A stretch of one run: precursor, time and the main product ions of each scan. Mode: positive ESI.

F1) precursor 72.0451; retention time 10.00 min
53.039  43
54.035  54
55.019  126
55.055  999
56.050  82
57.058  387
72.045  520

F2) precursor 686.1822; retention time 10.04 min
73.047  365
91.058  646
114.073  242
167.056  73
223.063  418
225.043  999
227.022  199
266.999  198
268.978  149
281.050  131
283.030  263
285.009  374
297.082  178
299.061  770
355.070  829
359.028  99
371.101  286
373.078  92
429.089  198

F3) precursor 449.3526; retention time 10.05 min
277.133  142
278.140  73
292.156  40
349.224  48
363.242  582
364.250  79
378.264  75
449.351  999

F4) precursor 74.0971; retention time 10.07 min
56.050  740
57.034  37
74.097  999

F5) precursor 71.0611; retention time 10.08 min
51.616  16
52.740  17
54.035  351
56.050  23
65.229  15
71.061  999

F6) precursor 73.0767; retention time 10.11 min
56.050  569
56.058  79
73.077  999

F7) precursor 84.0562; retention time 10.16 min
56.050  528
57.054  999
84.056  588

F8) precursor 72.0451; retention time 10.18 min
53.039  48
54.035  53
55.019  160
55.055  999
56.050  78
57.058  379
70.066  47
72.045  530

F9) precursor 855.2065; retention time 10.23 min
73.047  186
91.058  254
93.055  42
114.074  65
172.998  36
182.824  40
213.877  39
301.059  60
334.929  43
357.065  50
358.068  61
438.132  38
515.443  39
855.204  999

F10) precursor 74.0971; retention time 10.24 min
56.050  585
57.034  41
74.097  999

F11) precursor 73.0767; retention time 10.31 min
56.050  644
73.077  999

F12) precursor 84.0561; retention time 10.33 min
56.050  552
57.054  999
84.056  634

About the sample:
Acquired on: Q Exactive Plus
Study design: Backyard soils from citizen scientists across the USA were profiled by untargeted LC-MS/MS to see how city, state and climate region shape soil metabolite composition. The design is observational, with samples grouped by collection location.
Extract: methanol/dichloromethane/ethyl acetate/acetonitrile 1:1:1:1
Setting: city: Oklahoma City
State: OK
Method: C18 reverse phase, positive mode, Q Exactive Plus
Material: backyard soil
Title: Universtiy of Oklahoma USA soils 2019
Tags: soil, citizen science
Accession: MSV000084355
